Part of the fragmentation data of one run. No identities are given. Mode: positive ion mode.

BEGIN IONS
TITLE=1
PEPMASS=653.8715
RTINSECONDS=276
110.0729 20
183.1515 12
216.1237 6
229.1566 100
230.1589 13
336.1641 10
360.1760 9
392.7070 6
407.7127 6
416.7175 6
421.1753 8
451.1855 11
469.1993 6
534.2604 7
564.2692 11
611.8484 8
626.8574 9
627.3569 6
END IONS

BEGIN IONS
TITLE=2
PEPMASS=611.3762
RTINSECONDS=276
86.0987 38
183.1508 49
211.1459 34
231.1730 66
269.1630 50
303.6931 30
317.6884 32
377.2262 65
377.7273 30
391.2238 100
391.7271 53
430.7444 24
439.7516 67
440.2556 37
480.2987 27
496.2960 36
496.7970 25
537.3185 43
END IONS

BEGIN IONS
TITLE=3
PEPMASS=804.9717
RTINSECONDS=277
130.0677 22
159.0930 100
204.1140 21
231.1740 21
242.1525 22
298.1215 28
315.1478 67
355.7042 36
412.2476 50
412.7448 25
532.8172 22
625.8589 28
626.3636 23
689.8862 33
690.3906 34
710.4017 46
739.4233 31
739.9282 28
END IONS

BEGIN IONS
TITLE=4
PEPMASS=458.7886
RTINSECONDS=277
70.0679 21
86.0990 12
110.0733 81
138.0677 8
200.1414 17
223.1577 26
229.1572 85
230.1592 10
233.1420 25
251.1522 22
261.1328 8
279.1471 15
330.1585 9
347.1856 45
348.1812 12
365.1966 100
366.1987 22
392.2333 9
END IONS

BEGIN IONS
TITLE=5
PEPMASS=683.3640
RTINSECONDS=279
86.0985 26
101.0727 23
120.0826 100
183.1514 12
233.1675 16
245.1881 43
261.1614 14
347.1754 16
425.2036 18
434.2040 15
443.2131 26
443.7166 12
452.2197 16
469.7291 12
478.7329 19
487.7380 18
547.2238 20
565.2352 21
END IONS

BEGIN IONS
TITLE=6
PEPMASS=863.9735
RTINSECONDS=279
130.0521 3
147.0779 16
173.1305 4
201.1260 10
212.1050 3
227.1052 5
244.1316 100
245.1340 15
281.1278 3
299.1377 4
300.1944 13
337.2274 6
365.2215 8
463.2604 4
609.3438 5
655.3472 6
707.3828 3
776.4376 5
END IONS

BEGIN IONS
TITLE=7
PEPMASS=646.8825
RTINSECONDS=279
86.0980 25
183.1513 53
211.1456 69
216.0997 100
217.0838 65
234.1156 65
242.1539 45
251.1543 37
301.1675 27
324.2295 28
329.1645 27
359.1749 45
364.2371 24
376.2027 31
377.1855 32
442.2477 44
472.2578 50
490.2711 30
END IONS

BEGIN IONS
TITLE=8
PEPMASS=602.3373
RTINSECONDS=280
86.0989 22
101.0727 23
120.0825 100
130.0518 13
147.0782 25
183.1514 15
233.1677 14
245.1881 27
260.1638 12
272.1379 21
293.1657 27
307.1625 12
371.1938 43
371.6953 15
403.1800 58
406.7124 27
407.2133 12
585.3239 28
END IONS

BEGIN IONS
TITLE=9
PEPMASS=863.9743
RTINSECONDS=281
130.0510 3
147.0786 19
173.1306 6
201.1257 10
212.1052 3
227.1057 4
244.1318 100
245.1340 18
281.1276 4
299.1382 5
300.1948 15
337.2253 9
365.2231 10
463.2586 4
609.3441 6
655.3472 4
758.4272 3
776.4380 4
END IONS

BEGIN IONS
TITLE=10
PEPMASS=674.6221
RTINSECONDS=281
70.0673 14
110.0729 40
183.1513 35
211.1458 28
217.1201 87
223.1581 21
235.1246 14
251.1530 28
266.1272 16
314.1741 91
315.1786 18
347.1872 31
363.1804 22
365.1974 100
366.1970 15
393.2422 25
478.2831 59
479.2819 16
END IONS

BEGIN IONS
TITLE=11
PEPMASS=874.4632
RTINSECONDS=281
136.0743 6
147.0783 17
169.1361 11
173.1293 8
197.1303 6
201.1261 20
227.1034 9
244.1312 100
245.1351 26
300.1950 34
326.2108 11
337.2283 7
341.1860 6
357.2160 6
412.2202 6
463.2632 8
655.3588 8
874.4728 9
END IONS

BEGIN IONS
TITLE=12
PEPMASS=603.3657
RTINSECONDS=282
86.0991 21
120.0816 17
130.0517 55
147.0781 100
183.1514 31
211.1465 35
234.1264 40
251.1523 16
260.1630 46
329.1642 18
331.1801 17
349.1921 21
359.1749 31
376.2013 16
377.1881 21
442.2509 23
472.2611 31
490.2721 19
END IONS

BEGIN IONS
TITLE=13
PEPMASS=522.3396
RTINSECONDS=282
86.0989 13
110.0730 21
130.0514 59
147.0784 67
166.0633 19
183.1517 43
211.1456 47
223.1571 27
234.1270 25
251.1527 100
252.1564 21
260.1639 25
308.1992 13
364.2383 84
365.2415 21
376.2010 31
421.2835 16
461.2947 13
END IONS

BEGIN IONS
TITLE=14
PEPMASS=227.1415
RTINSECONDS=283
69.0355 4
86.0613 6
97.0305 100
98.0339 7
114.0567 17
129.0675 15
157.0623 68
158.0647 7
END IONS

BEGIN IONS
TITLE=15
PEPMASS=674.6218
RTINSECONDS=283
70.0678 17
86.0988 14
110.0732 37
183.1513 37
211.1475 26
217.1217 72
223.1563 20
235.1186 20
251.1537 31
296.1618 18
314.1742 77
347.1841 14
363.1826 16
365.1972 100
366.2017 22
393.2436 22
478.2831 63
479.2858 20
END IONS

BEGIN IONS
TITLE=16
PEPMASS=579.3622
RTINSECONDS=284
86.0992 9
110.0735 28
130.0520 44
147.0785 70
183.1514 20
211.1466 22
223.1581 11
251.1531 16
260.1632 26
347.1868 25
348.1775 8
365.1975 100
366.2008 23
392.2337 8
393.2411 17
478.2832 54
479.2847 16
575.3375 10
END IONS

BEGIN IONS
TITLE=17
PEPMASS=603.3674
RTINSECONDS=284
86.0992 24
130.0519 75
147.0784 100
183.1530 39
211.1462 40
234.1268 37
251.1510 19
260.1623 56
341.1654 34
349.1881 24
359.1755 45
377.1841 26
421.2855 24
442.2458 26
470.3013 22
472.2620 33
490.2727 26
601.3447 27
END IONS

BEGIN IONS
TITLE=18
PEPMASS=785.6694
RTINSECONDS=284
70.0682 8
110.0727 12
171.0798 7
183.1511 14
189.0889 23
211.1469 13
217.0867 30
217.1206 56
218.1228 12
235.1173 9
314.1748 100
315.1775 19
316.1579 8
363.1797 8
365.1942 8
405.1985 9
478.2823 7
494.2416 7
END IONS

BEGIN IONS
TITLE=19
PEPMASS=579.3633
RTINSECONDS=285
86.0991 11
110.0738 27
130.0519 44
147.0787 63
183.1517 16
211.1471 24
251.1534 19
260.1640 25
337.2009 8
347.1882 28
365.1985 100
366.2017 20
393.2422 16
461.2896 8
478.2828 50
479.2852 17
489.2878 10
575.3387 10
END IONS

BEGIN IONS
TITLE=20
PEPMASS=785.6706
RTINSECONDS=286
86.1001 10
110.0730 17
171.0783 11
183.1519 17
189.0897 20
211.1467 16
217.0873 27
217.1208 61
227.1058 12
266.1277 9
314.1747 100
315.1803 19
316.1535 10
326.1762 10
461.7435 11
494.2447 9
566.8077 10
583.3301 10
END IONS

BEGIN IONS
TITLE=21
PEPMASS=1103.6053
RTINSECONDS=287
370.1454 21
382.1455 17
400.1554 31
441.3141 36
499.1906 38
511.1898 19
529.2003 57
730.9626 17
941.5515 16
980.0528 31
980.5555 37
981.0593 24
995.0598 90
995.5619 100
996.0632 63
996.5636 31
1094.6011 15
1103.6040 22
END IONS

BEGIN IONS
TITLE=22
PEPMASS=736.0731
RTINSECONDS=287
86.0989 47
169.1357 21
183.1525 29
211.1472 19
231.1734 100
259.1127 21
276.1031 32
289.1255 24
342.1493 25
370.1443 46
372.1610 27
382.1461 25
400.1556 43
499.1896 58
511.1899 32
529.2004 60
530.2028 18
711.4017 25
END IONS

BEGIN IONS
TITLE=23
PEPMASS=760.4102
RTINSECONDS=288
70.0688 12
166.0914 11
183.1519 12
187.1112 36
199.1111 24
211.1458 15
217.1217 37
227.1064 100
251.1593 12
265.1598 20
314.1745 65
315.1814 12
326.1736 43
491.2582 48
600.3040 11
708.3380 15
735.3762 12
747.3928 11
END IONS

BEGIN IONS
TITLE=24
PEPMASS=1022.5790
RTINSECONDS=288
370.1458 26
400.1568 32
441.3146 35
499.1906 45
511.1904 19
529.2015 60
730.9636 20
980.0562 34
980.5568 38
981.0599 26
995.0610 88
995.5623 100
996.0645 68
996.5659 31
1013.0725 28
1013.5731 34
1014.0736 21
1022.5789 45
END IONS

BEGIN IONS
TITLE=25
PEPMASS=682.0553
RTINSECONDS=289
86.0992 58
183.1528 40
231.1742 100
259.1124 37
276.1031 26
280.1226 51
289.1234 40
307.1344 30
342.1508 42
370.1459 60
372.1615 40
382.1469 33
400.1557 56
418.1673 27
499.1897 70
511.1899 32
529.2012 78
547.2112 30
END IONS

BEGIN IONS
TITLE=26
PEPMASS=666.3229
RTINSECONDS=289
113.0267 29
117.0723 38
129.0719 53
131.0885 59
139.0424 59
145.1035 51
157.1039 81
159.1199 35
173.1357 55
183.1193 60
201.1296 40
243.1423 100
251.1482 31
253.1277 35
277.0734 36
449.2053 39
467.2146 51
485.2255 57
END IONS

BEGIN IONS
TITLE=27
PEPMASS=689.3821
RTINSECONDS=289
86.0995 49
136.0785 84
169.1364 45
231.1732 59
259.1124 74
280.1214 80
289.1227 43
307.1324 49
342.1502 65
370.1454 68
661.0355 81
661.3676 100
661.7019 69
671.0364 44
671.3730 50
671.7060 43
677.3699 74
677.7056 57
END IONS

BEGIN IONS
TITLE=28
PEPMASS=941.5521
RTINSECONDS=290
136.0784 44
169.1367 12
181.1006 26
197.1321 13
211.1478 15
231.1742 14
292.1343 70
421.1792 57
422.1818 13
441.3149 24
730.3889 19
730.9648 17
731.4650 15
825.9673 17
826.4682 15
882.5099 13
883.0112 14
941.5519 100
END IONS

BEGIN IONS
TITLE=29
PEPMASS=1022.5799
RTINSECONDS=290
370.1459 36
382.1467 25
400.1572 41
441.3138 51
499.1907 54
511.1908 31
529.2021 72
547.2122 26
730.9640 25
980.0561 34
980.5583 35
981.0579 23
995.0605 90
995.5628 100
996.0652 66
996.5634 32
1013.5739 28
1022.5796 45
END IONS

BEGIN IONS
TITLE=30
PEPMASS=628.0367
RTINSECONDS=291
70.0685 11
86.0994 26
136.0784 100
137.0820 10
169.1367 28
181.1007 55
183.1520 15
197.1324 20
231.1741 35
258.1130 14
264.1382 10
275.1066 18
292.1342 73
293.1371 14
421.1797 35
422.1811 10
510.8103 8
617.3012 8
END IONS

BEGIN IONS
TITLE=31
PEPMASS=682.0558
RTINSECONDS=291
86.0990 82
169.1363 42
183.1528 37
197.1324 40
231.1754 100
259.1123 45
276.1029 44
280.1227 47
289.1236 44
307.1340 44
342.1492 39
370.1466 55
372.1598 38
382.1455 41
400.1573 52
418.1693 48
499.1913 55
529.2047 71
END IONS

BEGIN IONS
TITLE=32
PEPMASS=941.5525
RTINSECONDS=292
136.0787 59
169.1367 21
181.1006 42
197.1328 18
211.1489 17
231.1746 20
292.1342 100
293.1361 16
341.1885 16
421.1800 76
422.1818 18
441.3157 27
730.3913 18
730.9657 19
731.4655 17
825.9672 18
826.4680 17
941.5526 86
END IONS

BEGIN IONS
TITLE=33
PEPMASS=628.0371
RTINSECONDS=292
70.0678 11
86.0991 28
118.0894 8
136.0784 100
137.0821 11
169.1368 30
181.1008 56
183.1528 15
197.1320 15
211.1468 9
231.1744 31
258.1113 9
264.1369 8
275.1072 17
292.1353 58
293.1352 12
421.1777 38
617.3018 11
END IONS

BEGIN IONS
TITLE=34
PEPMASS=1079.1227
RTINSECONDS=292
355.1718 34
357.1861 54
367.1709 49
385.1834 57
441.3153 72
483.2330 39
513.2427 49
612.2759 60
624.2758 31
642.2875 94
643.2922 34
1036.6002 31
1037.1023 40
1051.6045 85
1052.1055 100
1052.6090 67
1053.1085 36
1079.1212 40
END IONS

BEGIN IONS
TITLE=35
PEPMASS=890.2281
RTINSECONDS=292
227.1068 28
230.1168 16
244.1332 44
245.1327 11
296.2018 20
326.1761 23
331.1671 17
341.1877 100
342.1890 27
395.2707 14
455.2713 11
475.2300 40
583.3339 35
584.3383 11
626.3615 17
707.4187 17
725.4302 41
726.4342 16
END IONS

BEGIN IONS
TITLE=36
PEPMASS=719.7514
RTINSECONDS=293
86.0997 53
183.1537 33
194.1210 30
211.1483 29
230.1427 51
231.1742 100
248.1535 28
327.1768 52
355.1713 47
357.1879 89
367.1721 58
375.1981 32
385.1830 61
483.2304 38
513.2440 48
612.2762 52
642.2875 58
711.4048 34
END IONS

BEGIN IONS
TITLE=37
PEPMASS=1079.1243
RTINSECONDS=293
230.1437 32
355.1713 38
357.1867 67
367.1719 48
385.1828 72
441.3150 77
483.2332 39
513.2435 54
612.2785 63
624.2797 36
642.2886 100
643.2908 35
1051.6060 79
1052.1083 88
1052.6094 65
1053.1099 30
1070.1199 30
1079.1268 31
END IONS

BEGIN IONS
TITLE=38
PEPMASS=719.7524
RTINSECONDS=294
86.1001 48
183.1524 38
211.1486 27
230.1428 39
231.1748 100
327.1780 48
355.1708 41
357.1870 74
367.1720 62
375.1984 33
385.1832 53
483.2313 31
495.2337 27
513.2460 41
612.2749 42
624.2789 27
642.2894 52
711.4052 33
END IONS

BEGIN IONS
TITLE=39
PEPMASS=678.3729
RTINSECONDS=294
70.0683 16
120.0830 18
166.0901 19
199.1115 49
217.1370 13
227.1070 100
228.1098 15
265.1602 22
298.1812 12
326.1775 30
359.7118 14
491.2590 30
492.2609 9
522.3270 11
550.3234 18
593.3677 13
621.3621 76
622.3643 29
END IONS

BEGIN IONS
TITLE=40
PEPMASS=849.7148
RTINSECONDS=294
110.0737 8
120.0827 12
147.0805 8
244.1343 45
245.1354 7
251.1557 9
278.1544 7
296.1660 8
341.1881 100
342.1906 22
347.1892 6
365.2005 40
366.2045 5
367.2398 5
395.2371 9
478.2857 21
479.2906 5
526.2800 6
END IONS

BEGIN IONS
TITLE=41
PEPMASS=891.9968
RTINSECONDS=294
120.0837 10
147.0820 6
227.1049 6
244.1333 38
245.1190 29
278.1574 5
296.1673 7
296.2008 6
326.1774 6
341.1881 100
342.1896 24
395.2393 7
453.2559 5
455.2695 6
526.2803 5
583.3349 18
584.3386 5
638.3611 7
END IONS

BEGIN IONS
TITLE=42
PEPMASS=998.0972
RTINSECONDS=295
101.0739 17
136.0787 18
249.1647 30
258.1138 41
277.1597 23
292.1346 15
341.1884 14
405.2206 59
421.1800 14
441.3153 30
534.2659 56
535.2700 16
730.3906 14
730.9671 17
843.4803 18
882.5121 17
883.0137 16
998.0971 100
END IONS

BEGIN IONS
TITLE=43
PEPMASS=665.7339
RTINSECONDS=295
70.0688 18
86.0994 65
101.0740 36
136.0783 98
169.1370 40
183.1527 32
197.1325 36
211.1484 18
230.1180 32
231.1746 83
249.1642 100
258.1134 70
277.1604 59
292.1343 42
405.2212 70
406.2254 18
421.1817 30
534.2675 48
END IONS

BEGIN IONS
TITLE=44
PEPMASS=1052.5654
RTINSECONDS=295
217.1381 14
227.1077 33
245.1299 19
316.1711 11
326.1777 39
415.2424 11
471.2335 15
491.2586 100
492.2634 33
562.3148 17
570.2990 18
735.3846 86
736.3880 38
737.3932 11
806.4224 24
807.4255 12
887.4821 14
1052.5659 50
END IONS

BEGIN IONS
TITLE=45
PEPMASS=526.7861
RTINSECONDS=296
120.0838 100
121.0851 15
141.1044 10
166.0909 24
169.1024 13
199.1125 25
217.1385 52
218.1411 9
219.1536 33
227.1071 48
228.1109 8
245.1320 28
247.1502 26
316.1718 12
318.1865 11
326.1787 14
374.1780 13
471.2303 15
END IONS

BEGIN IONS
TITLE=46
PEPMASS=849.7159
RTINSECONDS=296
110.0749 8
120.0830 10
147.0793 8
223.1608 5
244.1339 51
245.1341 9
251.1552 7
278.1555 6
341.1884 100
342.1913 23
347.1902 6
365.2001 38
366.2031 7
395.2358 9
450.2927 5
478.2864 21
479.2860 6
526.2797 7
END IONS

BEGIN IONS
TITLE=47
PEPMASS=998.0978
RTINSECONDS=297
101.0736 25
136.0784 27
211.1485 27
217.1224 23
249.1633 41
258.1137 51
277.1600 36
292.1349 21
314.1777 73
341.1891 52
405.2217 74
406.2234 19
421.1802 20
441.3165 41
534.2661 66
535.2700 20
843.4756 24
998.0966 100
END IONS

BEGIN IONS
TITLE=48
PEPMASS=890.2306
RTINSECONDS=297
110.0746 11
120.0837 10
173.1322 56
187.1484 15
201.1285 31
217.1237 31
244.1343 43
245.1315 12
284.1658 14
296.1678 8
302.1758 21
314.1779 78
315.1790 12
326.1771 8
341.1891 100
342.1896 17
395.2366 11
397.2517 9
END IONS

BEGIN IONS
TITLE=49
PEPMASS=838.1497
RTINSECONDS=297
226.1238 19
245.1192 100
246.1215 13
314.1793 13
340.1684 29
342.1891 23
409.2491 11
425.2606 11
453.2564 27
455.2736 20
486.2806 11
583.3362 52
584.3342 28
620.3593 10
638.3632 19
653.3747 24
827.4427 27
828.4487 15
END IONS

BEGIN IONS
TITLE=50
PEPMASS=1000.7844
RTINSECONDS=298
197.1337 16
203.1060 19
211.1474 13
217.1213 12
231.1043 18
244.1330 29
245.1211 14
249.1665 12
258.1133 17
277.1609 13
314.1771 55
341.1901 100
342.1903 19
405.2225 24
534.2667 23
997.5995 22
998.0975 37
998.5974 29
END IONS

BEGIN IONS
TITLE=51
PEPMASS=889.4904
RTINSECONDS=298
86.1003 8
110.0733 8
173.1320 66
174.1347 6
187.1483 19
201.1285 28
211.1493 7
215.1435 10
217.1228 36
244.1340 12
284.1658 15
302.1787 21
303.1805 5
314.1775 100
315.1800 19
341.1891 28
363.1870 7
397.2553 7
END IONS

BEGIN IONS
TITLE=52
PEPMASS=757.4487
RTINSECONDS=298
86.0992 68
183.1526 44
211.1497 40
230.1435 76
231.1749 89
248.1536 33
277.1973 66
305.1934 73
307.2082 100
317.1913 67
325.2186 39
335.2041 86
421.1786 35
468.2581 36
498.2701 38
711.4072 38
725.3667 54
755.3759 56
END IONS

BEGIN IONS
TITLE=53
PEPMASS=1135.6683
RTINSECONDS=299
230.1436 44
277.1968 40
305.1930 55
307.2072 72
317.1927 64
335.2032 100
421.1814 41
441.3164 89
498.2696 42
725.3683 59
755.3764 99
756.3780 44
1093.6448 40
1108.1520 79
1108.6550 89
1109.1527 66
1126.6637 46
1135.6698 43
END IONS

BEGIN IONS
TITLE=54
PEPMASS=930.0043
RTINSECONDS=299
70.0682 10
110.0749 14
120.0832 11
173.1326 14
211.1490 11
217.1234 34
244.1355 31
251.1477 20
261.1273 10
279.1390 10
281.1555 16
296.1650 9
299.1660 16
309.1511 13
314.1768 100
315.1809 17
341.1891 65
342.1933 11
END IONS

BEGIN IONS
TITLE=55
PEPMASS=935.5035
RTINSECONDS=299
120.0842 10
147.0800 7
211.1492 5
244.1347 38
245.1334 9
278.1573 6
296.1646 5
296.2023 5
314.1768 5
341.1889 100
342.1909 24
367.2393 7
395.2362 11
488.2584 6
526.2807 9
673.3495 6
708.3509 7
821.4287 8
END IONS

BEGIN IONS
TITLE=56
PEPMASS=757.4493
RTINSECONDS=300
86.0998 50
183.1529 41
211.1491 36
230.1422 44
231.1746 100
248.1557 35
277.1966 43
292.1347 25
305.1935 44
307.2078 70
317.1915 58
325.2201 45
335.2036 64
353.2144 27
711.4072 29
725.3675 26
737.3644 26
755.3755 36
END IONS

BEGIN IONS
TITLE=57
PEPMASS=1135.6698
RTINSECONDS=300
230.1433 35
305.1916 41
307.2094 59
317.1930 52
335.2030 100
341.1907 36
353.2121 37
441.3164 70
498.2695 45
596.3213 33
725.3651 49
737.3651 31
755.3774 70
1108.1506 45
1108.6527 38
1109.1683 36
1126.6688 28
1135.6642 32
END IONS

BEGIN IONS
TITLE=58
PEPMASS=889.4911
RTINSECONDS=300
110.0743 12
120.0842 8
173.1324 71
174.1367 8
183.1546 8
187.1478 23
201.1273 34
215.1425 8
217.1243 35
244.1339 15
284.1660 17
296.1675 7
302.1782 32
314.1774 100
315.1784 16
341.1881 40
360.1981 16
397.2545 8
END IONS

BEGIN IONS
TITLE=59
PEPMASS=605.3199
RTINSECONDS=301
86.0991 23
120.0843 100
183.1524 25
233.1679 12
245.1923 27
278.1339 12
297.0958 18
325.0929 19
327.1082 24
337.0926 22
339.2107 71
345.1203 14
355.1049 41
373.1156 17
410.2506 39
411.2538 13
452.1593 15
535.2309 14
END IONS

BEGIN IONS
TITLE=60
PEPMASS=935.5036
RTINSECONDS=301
120.0836 16
187.1118 6
195.1178 6
244.1345 36
245.1355 10
278.1544 6
296.1671 8
341.1894 100
342.1924 21
367.2435 5
392.2020 7
395.2347 9
526.2826 9
527.2940 6
640.3787 8
708.3534 6
821.4276 8
822.4366 6
END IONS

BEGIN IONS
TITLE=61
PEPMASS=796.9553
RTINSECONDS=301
159.0959 19
183.1535 21
188.0748 60
205.1017 61
211.1494 25
216.1024 18
242.1544 25
292.1358 100
324.2355 18
336.1632 17
402.1875 26
420.1972 32
452.2980 19
473.2255 29
491.2369 17
586.3126 32
604.3224 17
743.4242 28
END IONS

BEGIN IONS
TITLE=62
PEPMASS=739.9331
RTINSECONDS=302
159.0950 25
183.1536 22
188.0753 54
205.1020 71
211.1491 33
234.1283 25
242.1556 25
292.1358 100
324.2347 20
359.1810 27
377.1940 23
402.1841 25
420.1952 19
442.2577 22
472.2661 33
490.2748 23
682.4077 18
700.4178 18
END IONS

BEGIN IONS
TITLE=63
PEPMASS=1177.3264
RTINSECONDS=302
197.1340 6
263.1452 23
264.1495 4
296.2021 5
340.1682 4
341.1911 10
360.2006 100
361.2033 24
362.2029 4
409.2494 3
459.2739 6
475.2374 6
583.3378 5
638.3633 9
639.3666 5
933.5615 5
1032.6272 11
1033.6268 6
END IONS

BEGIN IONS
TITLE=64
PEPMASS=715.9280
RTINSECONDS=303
110.0749 16
159.0958 15
183.1538 16
188.0752 57
205.1020 48
211.1495 24
251.1561 18
292.1361 60
347.1904 21
365.2014 100
366.2051 21
393.2468 37
393.7478 16
402.1859 19
478.2886 75
479.2906 22
688.4299 55
689.4328 22
END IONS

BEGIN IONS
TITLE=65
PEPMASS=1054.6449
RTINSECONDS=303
136.0798 43
199.1844 23
211.1490 17
227.1806 53
258.1142 28
292.1355 57
341.1904 39
390.2499 24
405.2224 19
421.1810 47
441.3183 41
518.3118 28
534.2676 21
647.3557 74
648.3586 23
843.4813 18
956.5713 18
1054.6459 100
END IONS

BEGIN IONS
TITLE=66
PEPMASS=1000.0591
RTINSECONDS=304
197.1345 6
245.1192 100
246.1216 11
296.2028 8
308.2037 8
340.1692 11
342.1895 12
408.2227 9
409.2535 8
455.2764 17
472.3031 7
537.3147 8
583.3384 42
584.3414 14
638.3641 17
639.3658 7
827.4469 19
828.4522 9
END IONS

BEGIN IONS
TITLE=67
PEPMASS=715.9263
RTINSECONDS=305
110.0736 25
159.0973 18
183.1525 20
188.0744 62
205.1018 37
211.1460 24
242.1557 15
292.1358 68
347.1897 19
365.2010 100
366.2017 16
393.2452 33
393.7512 16
450.2895 15
478.2867 71
479.2916 27
688.4267 37
689.4297 19
END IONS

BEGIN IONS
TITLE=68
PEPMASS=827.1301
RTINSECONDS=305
169.1371 22
197.1328 25
199.1126 31
227.1080 80
249.1331 26
296.2018 23
326.1788 55
336.1615 22
342.1883 36
354.1732 23
427.2811 21
455.2719 38
472.2991 21
475.2331 65
583.3361 100
584.3379 36
638.3656 40
809.4345 21
END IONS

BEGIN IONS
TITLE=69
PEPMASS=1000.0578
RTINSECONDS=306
169.1355 13
197.1328 13
226.1226 12
244.1346 11
245.1189 100
246.1217 13
309.1483 11
340.1696 18
341.1902 21
342.1890 16
425.2566 12
453.2540 22
455.2755 21
583.3369 49
584.3375 14
638.3646 21
639.3708 12
827.4527 13
END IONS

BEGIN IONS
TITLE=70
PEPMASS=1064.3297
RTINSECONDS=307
120.0834 4
147.0800 4
173.1320 10
195.1171 3
201.1282 7
244.1339 29
245.1361 6
278.1559 2
284.1647 2
296.1657 2
302.1774 5
341.1888 100
342.1919 19
343.1917 3
395.2351 5
488.2606 5
526.2792 4
673.3541 4
END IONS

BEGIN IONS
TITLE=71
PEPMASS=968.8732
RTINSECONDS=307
173.1322 29
201.1277 54
226.1267 22
227.1071 59
245.1214 33
296.2018 24
300.1967 58
326.1760 48
340.1673 30
341.1876 40
342.1883 31
453.2542 28
455.2712 31
475.2323 86
583.3355 100
584.3350 27
638.3677 46
761.4024 26
END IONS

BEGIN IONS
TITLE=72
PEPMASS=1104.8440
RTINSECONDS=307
120.0831 5
147.0795 7
195.1165 4
244.1347 24
245.1347 4
251.1421 4
279.1397 4
296.1667 4
317.1787 5
341.1890 100
342.1915 22
343.1956 5
380.1908 4
395.2352 6
410.2078 5
488.2604 5
526.2794 7
673.3445 5
END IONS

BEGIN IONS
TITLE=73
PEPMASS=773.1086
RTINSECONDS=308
120.0837 21
150.0612 39
199.1109 32
200.1431 97
227.1066 76
228.1381 41
245.1326 20
249.1314 34
308.2027 22
326.1779 32
342.1878 46
427.2786 23
455.2726 44
472.2989 24
475.2309 41
583.3345 100
584.3359 48
638.3635 52
END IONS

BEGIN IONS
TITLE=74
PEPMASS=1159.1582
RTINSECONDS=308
227.1066 43
326.1773 35
341.1889 11
342.1874 10
455.2717 13
475.2303 100
476.2331 20
477.2307 10
583.3335 52
584.3331 15
603.2891 11
638.3607 17
865.4949 13
1032.6239 18
1033.6254 10
1057.5591 61
1058.5613 34
1059.5597 14
END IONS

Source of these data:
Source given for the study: food metagenome
Mass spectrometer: maXis
Study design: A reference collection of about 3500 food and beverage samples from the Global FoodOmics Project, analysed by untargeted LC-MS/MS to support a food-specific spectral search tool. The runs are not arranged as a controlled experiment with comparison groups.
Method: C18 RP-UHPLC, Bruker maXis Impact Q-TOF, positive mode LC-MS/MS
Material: food and beverage
Extract: ethanol
Project: Global Foodomics dataset 3500
MassIVE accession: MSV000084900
